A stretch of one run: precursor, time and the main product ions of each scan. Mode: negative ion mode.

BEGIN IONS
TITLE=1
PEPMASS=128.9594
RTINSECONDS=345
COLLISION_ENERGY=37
53.3569 82
55.2085 88
73.6628 87
83.0713 100
98.2067 90
END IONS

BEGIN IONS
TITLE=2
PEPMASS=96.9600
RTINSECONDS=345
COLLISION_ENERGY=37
50.0588 3
62.0899 3
64.8938 3
96.9602 100
END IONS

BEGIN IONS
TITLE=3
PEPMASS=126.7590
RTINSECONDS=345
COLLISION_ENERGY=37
126.9051 100
END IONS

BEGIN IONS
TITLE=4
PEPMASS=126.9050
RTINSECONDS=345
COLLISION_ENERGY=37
126.9052 100
END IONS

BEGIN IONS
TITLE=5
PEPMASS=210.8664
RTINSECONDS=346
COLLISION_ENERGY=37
71.5678 3
126.9051 100
END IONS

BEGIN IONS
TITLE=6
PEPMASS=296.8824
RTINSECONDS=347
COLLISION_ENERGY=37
128.9598 100
END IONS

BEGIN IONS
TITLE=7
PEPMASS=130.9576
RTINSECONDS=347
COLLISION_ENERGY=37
60.0736 25
70.9863 69
70.9903 100
END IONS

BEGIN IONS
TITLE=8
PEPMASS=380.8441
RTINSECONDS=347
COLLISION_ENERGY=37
126.9052 100
128.9597 90
END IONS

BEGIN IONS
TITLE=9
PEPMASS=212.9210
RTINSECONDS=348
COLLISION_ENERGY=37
71.0491 37
93.0259 7
126.9051 68
128.9598 100
END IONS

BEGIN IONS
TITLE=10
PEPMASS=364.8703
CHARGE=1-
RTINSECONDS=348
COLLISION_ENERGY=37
106.0266 2
112.9858 100
128.9598 15
196.9470 3
218.8233 2
END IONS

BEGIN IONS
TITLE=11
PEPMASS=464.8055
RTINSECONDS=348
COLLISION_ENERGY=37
126.9052 9
128.9595 100
239.1724 2
END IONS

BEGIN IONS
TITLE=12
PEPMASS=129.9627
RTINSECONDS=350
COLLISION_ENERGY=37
72.9593 100
101.0166 75
END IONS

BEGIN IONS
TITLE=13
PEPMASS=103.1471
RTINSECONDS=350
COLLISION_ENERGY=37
59.0137 100
END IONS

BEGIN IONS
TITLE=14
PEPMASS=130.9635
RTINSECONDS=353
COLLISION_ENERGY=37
54.0363 60
58.6405 53
72.3566 100
79.7159 46
81.2952 49
106.9344 55
111.6858 48
END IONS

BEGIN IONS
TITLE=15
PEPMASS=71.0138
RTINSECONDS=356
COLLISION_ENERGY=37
53.0029 8
71.0139 100
END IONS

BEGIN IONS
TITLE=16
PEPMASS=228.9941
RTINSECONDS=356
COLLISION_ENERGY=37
51.2148 49
51.4609 42
60.3916 54
72.3408 100
101.2992 51
125.3034 44
197.6148 50
209.0954 48
END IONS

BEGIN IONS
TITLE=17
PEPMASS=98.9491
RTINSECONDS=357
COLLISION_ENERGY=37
82.9543 5
98.9492 100
END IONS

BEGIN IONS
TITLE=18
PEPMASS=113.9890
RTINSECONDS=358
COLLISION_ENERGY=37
53.0519 69
72.7942 100
73.0738 69
79.3256 82
88.1602 79
END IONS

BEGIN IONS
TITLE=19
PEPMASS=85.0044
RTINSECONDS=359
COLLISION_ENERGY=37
53.7992 4
57.9932 5
74.4549 5
79.2619 4
85.0045 100
END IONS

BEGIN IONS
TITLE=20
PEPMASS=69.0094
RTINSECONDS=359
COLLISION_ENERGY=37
53.0973 11
53.6176 10
53.6225 12
54.9278 11
55.0252 12
55.9689 13
56.5856 12
58.7754 11
59.1444 11
59.5903 10
59.9042 14
60.1120 11
60.3613 11
60.3833 11
61.1407 11
62.1477 14
64.8301 11
69.0093 100
END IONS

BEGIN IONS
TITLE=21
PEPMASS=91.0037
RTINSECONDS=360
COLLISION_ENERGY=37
50.7522 100
52.2041 82
66.6633 85
72.8733 90
END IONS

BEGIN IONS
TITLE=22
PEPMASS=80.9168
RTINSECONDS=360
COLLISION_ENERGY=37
80.9169 100
END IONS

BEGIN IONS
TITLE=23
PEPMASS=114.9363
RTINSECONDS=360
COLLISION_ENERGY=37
53.8847 2
114.9364 100
END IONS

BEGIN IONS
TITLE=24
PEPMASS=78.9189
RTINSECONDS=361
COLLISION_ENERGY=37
78.9189 100
END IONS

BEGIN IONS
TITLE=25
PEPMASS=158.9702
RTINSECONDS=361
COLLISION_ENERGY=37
66.7927 4
66.8125 4
69.2723 4
75.0089 100
99.2928 4
END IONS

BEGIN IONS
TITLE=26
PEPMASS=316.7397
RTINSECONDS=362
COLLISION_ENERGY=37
61.5093 3
67.3406 4
78.7999 4
126.9048 23
316.7395 100
END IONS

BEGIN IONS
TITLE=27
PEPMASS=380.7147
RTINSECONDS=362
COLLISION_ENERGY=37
126.9051 100
128.9598 10
380.7156 14
END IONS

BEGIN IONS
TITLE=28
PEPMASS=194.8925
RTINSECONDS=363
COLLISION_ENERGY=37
126.9052 100
194.8931 4
END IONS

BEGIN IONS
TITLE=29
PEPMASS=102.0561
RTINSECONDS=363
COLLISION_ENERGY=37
61.1453 44
102.0562 100
END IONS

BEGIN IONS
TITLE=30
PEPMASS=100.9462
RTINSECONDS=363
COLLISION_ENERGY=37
57.0342 1
72.4100 1
84.9511 4
100.9462 100
END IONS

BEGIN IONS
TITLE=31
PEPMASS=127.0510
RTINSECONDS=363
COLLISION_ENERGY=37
126.9051 100
END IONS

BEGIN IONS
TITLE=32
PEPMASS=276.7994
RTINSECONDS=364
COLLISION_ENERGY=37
80.0986 4
82.9785 4
126.9050 100
143.1710 4
231.2162 4
247.1891 4
249.2655 4
263.8076 5
276.7998 82
END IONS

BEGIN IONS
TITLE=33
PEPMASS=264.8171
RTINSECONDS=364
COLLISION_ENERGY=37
50.9831 4
98.9492 100
112.9859 70
126.9053 72
155.8802 6
END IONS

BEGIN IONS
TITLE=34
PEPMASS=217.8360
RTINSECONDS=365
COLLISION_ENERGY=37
54.1191 4
57.5134 4
57.5618 4
62.4593 4
70.1324 4
71.1947 4
72.1446 9
126.9051 48
130.9795 4
217.8358 100
END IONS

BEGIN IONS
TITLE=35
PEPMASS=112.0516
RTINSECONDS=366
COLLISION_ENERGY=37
59.3640 11
79.7697 11
112.0515 100
END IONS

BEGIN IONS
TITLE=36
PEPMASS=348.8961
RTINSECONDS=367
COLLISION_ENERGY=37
64.5620 11
74.7131 8
85.3639 9
106.2070 9
112.9854 100
157.2123 8
158.3150 9
194.7660 9
200.3058 9
END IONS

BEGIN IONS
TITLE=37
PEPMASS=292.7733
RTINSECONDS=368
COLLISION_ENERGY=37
71.0575 3
126.9049 100
292.7735 28
END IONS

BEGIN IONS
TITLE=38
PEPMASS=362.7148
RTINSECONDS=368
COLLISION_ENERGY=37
56.6824 7
71.7543 16
79.3802 7
79.5978 5
95.6870 7
100.7864 6
106.1773 7
126.9052 100
155.5025 7
289.1548 6
362.7154 89
END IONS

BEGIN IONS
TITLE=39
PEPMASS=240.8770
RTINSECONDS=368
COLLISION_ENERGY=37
56.2153 5
56.8684 6
94.3835 5
101.1444 5
105.9913 5
107.7251 5
126.9052 100
144.4908 6
174.3194 5
186.1554 6
END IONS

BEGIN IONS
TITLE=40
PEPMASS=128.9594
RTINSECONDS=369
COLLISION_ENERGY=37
50.3840 78
52.2756 87
57.4428 78
61.8219 84
68.7138 73
71.6806 73
72.6137 100
81.7486 79
82.0202 90
110.1402 90
END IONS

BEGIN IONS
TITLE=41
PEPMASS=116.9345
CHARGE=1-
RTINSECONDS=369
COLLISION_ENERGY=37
67.9671 6
73.0292 8
116.9347 100
END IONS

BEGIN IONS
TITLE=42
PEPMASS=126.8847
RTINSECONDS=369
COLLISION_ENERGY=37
126.9051 100
127.0488 1
END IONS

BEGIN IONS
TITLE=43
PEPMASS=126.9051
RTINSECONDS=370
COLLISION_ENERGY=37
126.9052 100
END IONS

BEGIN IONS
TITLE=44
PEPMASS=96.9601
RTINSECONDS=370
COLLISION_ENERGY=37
72.4278 3
79.9575 4
96.9601 100
END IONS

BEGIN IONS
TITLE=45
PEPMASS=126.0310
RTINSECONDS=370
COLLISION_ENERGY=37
53.1528 59
53.1678 61
59.3354 60
85.8801 65
94.6605 56
126.0313 100
END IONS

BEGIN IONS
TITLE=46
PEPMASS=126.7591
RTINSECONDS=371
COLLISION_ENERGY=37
126.9052 100
END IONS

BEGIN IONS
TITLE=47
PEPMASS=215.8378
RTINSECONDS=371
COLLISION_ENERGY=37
68.0679 2
76.8835 2
126.9053 42
215.8379 100
END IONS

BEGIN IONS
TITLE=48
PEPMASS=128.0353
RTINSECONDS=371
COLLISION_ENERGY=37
128.0355 100
END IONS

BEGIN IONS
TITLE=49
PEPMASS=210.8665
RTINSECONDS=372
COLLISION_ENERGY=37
126.9051 100
END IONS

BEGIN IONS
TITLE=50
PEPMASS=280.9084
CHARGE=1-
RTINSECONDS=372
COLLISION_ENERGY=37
56.4358 4
71.3628 7
71.3663 14
90.5188 4
109.7752 4
112.9858 100
113.0088 4
179.8326 5
END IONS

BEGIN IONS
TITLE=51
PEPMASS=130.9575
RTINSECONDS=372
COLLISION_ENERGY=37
70.0817 21
70.9695 23
71.5678 100
74.3099 18
90.6208 22
END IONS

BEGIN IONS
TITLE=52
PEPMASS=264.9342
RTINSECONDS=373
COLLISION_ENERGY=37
70.9878 26
98.9491 100
112.9859 51
120.1291 4
126.9051 72
243.1105 4
END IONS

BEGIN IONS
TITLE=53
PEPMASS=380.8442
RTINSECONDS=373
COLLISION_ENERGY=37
126.9052 100
128.9601 2
END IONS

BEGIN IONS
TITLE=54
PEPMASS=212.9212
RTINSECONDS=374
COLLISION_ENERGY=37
51.4420 8
52.2555 9
64.3763 8
71.7452 35
78.2005 9
80.5381 8
84.7884 9
92.2304 9
110.9376 9
126.9051 100
128.9596 21
132.6640 9
157.4577 8
END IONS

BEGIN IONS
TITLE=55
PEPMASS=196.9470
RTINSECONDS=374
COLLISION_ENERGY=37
50.0302 9
52.5493 8
57.1584 10
59.5929 9
63.3315 9
72.4118 9
72.4153 13
112.9857 100
126.9054 34
149.2108 9
END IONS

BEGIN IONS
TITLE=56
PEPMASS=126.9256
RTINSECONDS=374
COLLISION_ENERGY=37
126.9051 100
END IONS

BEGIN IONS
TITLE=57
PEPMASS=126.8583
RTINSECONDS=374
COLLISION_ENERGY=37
126.9050 100
END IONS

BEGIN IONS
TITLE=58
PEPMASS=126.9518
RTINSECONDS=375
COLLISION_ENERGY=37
126.9051 100
END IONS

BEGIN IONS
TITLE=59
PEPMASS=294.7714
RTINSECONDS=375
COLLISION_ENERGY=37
83.9994 4
126.9050 100
193.0257 4
294.7718 38
END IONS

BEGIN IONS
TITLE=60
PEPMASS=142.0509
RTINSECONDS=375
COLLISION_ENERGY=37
52.5367 88
63.0879 88
63.5748 94
136.1482 100
END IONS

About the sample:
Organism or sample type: Mus musculus
Mass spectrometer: Thermo Q Exactive Plus Orbitrap
Preparation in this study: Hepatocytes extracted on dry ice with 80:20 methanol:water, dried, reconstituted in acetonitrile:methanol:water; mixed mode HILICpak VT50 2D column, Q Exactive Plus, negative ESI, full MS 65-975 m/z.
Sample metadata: treatment: 5 mM glutamine resupply after glutamine-free medium; time: 60 min after glutamine; material: primary hepatocytes; genotype: wild type; chromatography: Other; HILICpak VT50 2D column (150 mm x 2.0 mm, 5 µm particle size, Shodex, Japan)
Dataset: GLS2KO vs WT mouse hepatocytes
Accession: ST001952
